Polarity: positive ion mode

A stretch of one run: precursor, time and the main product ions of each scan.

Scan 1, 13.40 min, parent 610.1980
**++++, > 50 %** 221.092 267.008 281.060
**+++, 20–50 %** 73.051 147.071 149.051 268.009 268.993 355.080 400.996
**++, 5–20 %** 207.040 222.093 250.977 265.028 282.061 283.057 285.018 326.976 356.080 357.078 384.965 401.996 402.994
**+, ≤ 5 %** 148.072 223.090 269.988 327.977

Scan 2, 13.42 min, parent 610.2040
**++++, > 50 %** 221.092 267.008 281.060
**+++, 20–50 %** 73.051 147.071 268.008 268.991 355.081 400.996
**++, 5–20 %** 149.051 207.040 222.094 265.028 282.060 283.058 285.018 326.976 356.082 357.079 384.965 401.995 402.993
**+, ≤ 5 %** 223.088 250.977 269.989 327.978

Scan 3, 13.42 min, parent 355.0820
**++++, > 50 %** 73.051 186.191 250.974 267.008
**+++, 20–50 %** 88.078 102.097 109.105 116.057 222.943 251.974 252.957 268.983
**++, 5–20 %** 63.009 75.042 83.092 88.026 89.078 97.048 101.044 126.100 130.130 158.043 166.992 192.986 249.996 269.002 269.983 285.017

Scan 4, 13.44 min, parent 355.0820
**++++, > 50 %** 186.192
**+++, 20–50 %** 88.079 102.096
**++, 5–20 %** 73.049 186.235 187.196 250.976 252.962 256.271 267.008 268.985 270.277
**+, ≤ 5 %** 85.108 88.025 95.089 116.059 116.110 150.135 166.984 222.940

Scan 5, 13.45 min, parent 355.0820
**++++, > 50 %** 186.192
**+++, 20–50 %** 88.080
**++, 5–20 %** 95.091 102.096 103.099 116.112 187.193 251.979 252.954 256.272 267.006
**+, ≤ 5 %** 73.050 81.071 130.131 186.230 250.979 268.985

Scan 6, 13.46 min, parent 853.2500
**++++, > 50 %** 853.248
**+, ≤ 5 %** 267.012

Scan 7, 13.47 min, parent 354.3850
**++++, > 50 %** 186.192 354.383
**++, 5–20 %** 88.080 102.095 187.196
**+, ≤ 5 %** 74.064 116.112 186.230 250.976 267.007

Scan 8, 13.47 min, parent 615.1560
**++++, > 50 %** 615.157
**+, ≤ 5 %** 73.051 75.049 223.097 269.008 269.999 270.998 282.066 283.055 284.059

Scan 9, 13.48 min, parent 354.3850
**++++, > 50 %** 186.192 354.384
**+++, 20–50 %** 88.080
**++, 5–20 %** 102.095 187.193
**+, ≤ 5 %** 74.062 116.112 267.010

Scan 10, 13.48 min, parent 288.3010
**++++, > 50 %** 88.080 106.093
**+++, 20–50 %** 70.069 102.097 250.976 288.301
**++, 5–20 %** 71.075 71.090 81.076 89.085 178.968 203.042 205.020 207.001 222.949 248.994 270.290 271.283
**+, ≤ 5 %** 85.108 149.087 176.992 192.086 227.768

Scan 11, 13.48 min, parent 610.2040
**++++, > 50 %** 221.092 267.008 281.061
**+++, 20–50 %** 73.051 147.071 268.992 355.081 400.995
**++, 5–20 %** 149.051 207.039 222.092 223.089 265.030 268.007 269.990 282.060 283.059 326.976 356.082 401.997 402.992
**+, ≤ 5 %** 148.071 250.974 285.020 299.070 327.979 357.080 384.965

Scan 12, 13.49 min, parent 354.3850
**++++, > 50 %** 186.192 354.384
**+++, 20–50 %** 88.081
**++, 5–20 %** 102.095 116.112 186.225 187.195 250.978 256.255 267.009
**+, ≤ 5 %** 73.052 74.064

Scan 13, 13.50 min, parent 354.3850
**++++, > 50 %** 186.193 354.383
**++, 5–20 %** 88.081 95.091 102.095 187.195 250.977 267.013
**+, ≤ 5 %** 74.056 85.102 88.074 186.230 268.010

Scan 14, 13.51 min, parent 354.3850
**++++, > 50 %** 186.193 354.387
**+++, 20–50 %** 88.080
**++, 5–20 %** 73.048 81.080 95.094 102.095 130.128 250.980 251.980 252.965 267.004 312.334
**+, ≤ 5 %** 74.063 89.083 97.052 97.102 98.095 109.106 116.110 125.075 144.142 165.982 184.173 184.204 312.351 323.191 337.057

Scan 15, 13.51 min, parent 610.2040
**++++, > 50 %** 221.092 267.007 281.060
**+++, 20–50 %** 73.051 147.071 268.007 268.992 355.082 400.997
**++, 5–20 %** 149.052 207.038 222.092 250.977 265.031 269.995 282.060 283.053 326.974 356.082 357.075 401.996
**+, ≤ 5 %** 150.051 223.091 285.017 327.978 384.962 402.992

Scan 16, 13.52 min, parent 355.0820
**++++, > 50 %** 186.191
**+++, 20–50 %** 88.026 88.079 250.976 267.008
**++, 5–20 %** 73.015 73.048 74.052 83.037 97.051 100.083 102.094 109.106 116.060 116.110 130.129 133.105 168.176 175.103 176.088 185.102 187.195 187.211 242.261 252.955 252.992 254.938 292.682

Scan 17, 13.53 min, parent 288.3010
**++++, > 50 %** 88.080 106.091
**+++, 20–50 %** 70.069 288.298
**++, 5–20 %** 85.106 102.095 123.059 125.071 178.971 222.942 248.997 250.979 270.280 271.289
**+, ≤ 5 %** 71.094 179.006 214.157 251.979

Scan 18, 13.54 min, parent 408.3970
**++++, > 50 %** 240.240 380.400
**+++, 20–50 %** 212.245
**++, 5–20 %** 86.064 212.209 230.257 241.244 254.255 381.403 408.398
**+, ≤ 5 %** 72.049 114.060 213.214 213.251 255.262

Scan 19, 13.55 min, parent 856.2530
**++++, > 50 %** 856.249
**+, ≤ 5 %** 854.252

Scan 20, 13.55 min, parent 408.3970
**++++, > 50 %** 240.240
**+++, 20–50 %** 212.244 380.400
**++, 5–20 %** 212.208 230.256 241.243 254.258 381.405 408.395
**+, ≤ 5 %** 72.049 86.064 114.061 213.249

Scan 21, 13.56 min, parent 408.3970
**++++, > 50 %** 240.240
**+++, 20–50 %** 212.245 380.402
**++, 5–20 %** 72.049 86.066 212.207 230.257 241.243 254.255 256.243 381.404 408.397
**+, ≤ 5 %** 95.091 114.059

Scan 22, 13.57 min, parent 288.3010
**++++, > 50 %** 88.080 106.091 288.297
**+++, 20–50 %** 70.070
**++, 5–20 %** 86.063 102.097 178.971 203.039 207.012 250.976 270.278 270.292
**+, ≤ 5 %** 85.106 121.919 150.073 177.087 180.001 200.246 222.944 226.265 244.270

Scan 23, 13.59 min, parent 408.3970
**++++, > 50 %** 240.241
**+++, 20–50 %** 212.245 380.398
**++, 5–20 %** 86.065 212.211 230.258 231.254 241.241 254.265 332.016 381.402 408.400
**+, ≤ 5 %** 85.105 95.091 110.105 121.101 254.247 361.341 364.364 390.384

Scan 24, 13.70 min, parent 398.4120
**++++, > 50 %** 230.256
**+++, 20–50 %** 212.245
**++, 5–20 %** 95.090 213.194 213.248 231.261

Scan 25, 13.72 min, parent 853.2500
**++++, > 50 %** 853.250
**+, ≤ 5 %** 283.063 785.125 851.723

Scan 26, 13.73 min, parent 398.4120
**++++, > 50 %** 230.256
**+++, 20–50 %** 212.246
**++, 5–20 %** 213.192 231.259
**+, ≤ 5 %** 95.090 147.117

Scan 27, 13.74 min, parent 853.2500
**++++, > 50 %** 853.250
**+, ≤ 5 %** 283.069 341.024 343.026 357.066 358.077 598.513 631.185 837.436 838.723

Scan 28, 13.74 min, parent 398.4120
**++++, > 50 %** 230.256
**+++, 20–50 %** 212.245
**++, 5–20 %** 91.058 95.091 147.123 213.191 231.260
**+, ≤ 5 %** 93.075 107.090 109.108 145.106 161.137 212.208 213.252 380.397

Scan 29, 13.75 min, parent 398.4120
**++++, > 50 %** 230.257
**+++, 20–50 %** 212.245
**++, 5–20 %** 81.073 93.076 95.090 105.075 109.107 133.107 147.123 175.150 213.195 213.249 231.260
**+, ≤ 5 %** 91.057 119.093 135.122 289.294

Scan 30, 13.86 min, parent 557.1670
**++++, > 50 %** 557.166
**+, ≤ 5 %** 75.046 85.110 90.071 121.108 149.063 192.184 197.127 206.792 211.023 218.954 231.215 269.028 277.188 283.065 284.056 285.088 311.190 319.047 359.074 384.199 387.364 435.667 439.346 472.063 488.238 514.506 539.393

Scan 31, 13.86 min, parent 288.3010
**++++, > 50 %** 88.081 106.092 288.297
**+++, 20–50 %** 70.070
**++, 5–20 %** 71.072 74.061 102.097 103.099 105.956 132.090 180.088 248.992 250.977 270.292 271.288
**+, ≤ 5 %** 69.076 104.078 152.068 176.993 178.965 195.009 268.975

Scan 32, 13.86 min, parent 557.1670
**++++, > 50 %** 557.168
**++, 5–20 %** 169.098 269.001 504.739
**+, ≤ 5 %** 73.048 74.053 81.072 138.059 155.090 163.153 270.014 270.026 281.071 282.086 283.063 283.269 299.269 329.905 330.216 330.910 342.252 351.699 378.059 458.114 515.270 538.976

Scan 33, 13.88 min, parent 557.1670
**++++, > 50 %** 557.165
**+, ≤ 5 %** 89.065 107.056 131.092 149.053 210.030 211.031 226.083 265.038 267.037 268.017 282.283 283.055 284.065 285.054 357.921 364.357 418.221 455.339 472.066 515.087 516.193 516.374

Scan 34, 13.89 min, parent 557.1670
**++++, > 50 %** 557.169
**++, 5–20 %** 145.070 231.122 284.054 288.220 380.767 471.104
**+, ≤ 5 %** 106.097 131.088 209.030 227.098 256.285 270.238 298.357 357.057 360.841 376.190 385.170 387.980 424.436 425.014 472.088 472.388 483.434 501.285

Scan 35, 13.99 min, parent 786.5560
**++++, > 50 %** 124.092 495.280
**+++, 20–50 %** 439.216 496.284 551.345
**++, 5–20 %** 125.095 383.152 440.220 552.349 607.409
**+, ≤ 5 %** 327.088 608.412

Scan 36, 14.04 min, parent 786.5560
**++++, > 50 %** 124.092 495.280
**+++, 20–50 %** 439.216 496.284 551.344
**++, 5–20 %** 125.095 383.151 440.219 552.347 607.407
**+, ≤ 5 %** 327.089

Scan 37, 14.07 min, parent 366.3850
**++++, > 50 %** 284.304
**++, 5–20 %** 88.080 102.096 285.307
**+, ≤ 5 %** 116.114 165.983 200.209

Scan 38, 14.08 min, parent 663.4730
**++++, > 50 %** 439.216 495.280
**+++, 20–50 %** 327.088 383.152 496.284
**++, 5–20 %** 384.157 440.218 551.343
**+, ≤ 5 %** 328.095

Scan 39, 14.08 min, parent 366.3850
**++++, > 50 %** 284.304
**+++, 20–50 %** 200.209
**++, 5–20 %** 88.079 102.095 166.990 285.308
**+, ≤ 5 %** 81.076 103.102 201.218 326.985

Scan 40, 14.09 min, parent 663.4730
**++++, > 50 %** 383.152 439.215 495.281
**+++, 20–50 %** 327.088 496.285
**++, 5–20 %** 384.154 440.220 551.343
**+, ≤ 5 %** 328.089 497.285 552.353

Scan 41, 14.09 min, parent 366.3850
**++++, > 50 %** 200.208 284.304
**+++, 20–50 %** 88.080 102.095 285.310
**++, 5–20 %** 71.088 95.089 116.112 130.127 165.985 166.991 201.209 242.255 324.332 327.980
**+, ≤ 5 %** 74.066 91.056 144.149 158.158 187.153 199.978 284.339

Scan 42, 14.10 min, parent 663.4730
**++++, > 50 %** 439.216 495.280
**+++, 20–50 %** 327.089 383.150 496.285
**++, 5–20 %** 384.152 440.218 551.346

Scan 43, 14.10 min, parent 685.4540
**++++, > 50 %** 685.455
**+, ≤ 5 %** 109.100 121.019 121.104 142.072 150.015 160.082 269.124 269.281 286.015 289.110 297.082 323.271 328.081 336.328 397.036 399.333 423.175 428.007 428.454 433.308 576.446 595.942 610.469 613.498 639.501 641.470 666.644

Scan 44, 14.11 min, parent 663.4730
**++++, > 50 %** 439.215 495.281
**+++, 20–50 %** 327.089 383.151 496.284
**++, 5–20 %** 384.152 440.215 551.347
**+, ≤ 5 %** 328.098 497.280

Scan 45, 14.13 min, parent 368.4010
**++++, > 50 %** 200.209 368.400
**++, 5–20 %** 88.080 102.096 201.212
**+, ≤ 5 %** 74.066 84.052 85.106 115.971 116.113 165.982 199.969 256.271 270.280 326.978

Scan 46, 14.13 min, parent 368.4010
**++++, > 50 %** 200.208 368.400
**++, 5–20 %** 88.079 102.095 116.112 166.991 201.212 285.303 326.976
**+, ≤ 5 %** 95.088 284.294 324.333

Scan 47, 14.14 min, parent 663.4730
**++++, > 50 %** 439.215 495.281
**+++, 20–50 %** 327.087 383.152 496.281
**++, 5–20 %** 384.154 440.219 551.346
**+, ≤ 5 %** 552.348

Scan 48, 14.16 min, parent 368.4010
**++++, > 50 %** 200.209 368.401
**++, 5–20 %** 86.102 88.080 102.095 105.069 116.112 165.984 166.989 199.973 201.216 250.973 267.003 270.295 324.330 326.980 327.986 328.988
**+, ≤ 5 %** 100.076 103.100 146.112 186.231 248.995 256.275 271.304 284.312 285.312 285.906

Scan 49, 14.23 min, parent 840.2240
**++++, > 50 %** 840.215
**+, ≤ 5 %** 838.216

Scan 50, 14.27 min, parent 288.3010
**++++, > 50 %** 88.079 106.091 288.297
**+++, 20–50 %** 70.070
**++, 5–20 %** 85.105 102.096 203.006 205.028 248.998 250.971 270.288
**+, ≤ 5 %** 68.053 71.088 123.919 226.248

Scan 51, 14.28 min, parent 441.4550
**++++, > 50 %** 230.256
**++, 5–20 %** 212.245 231.258
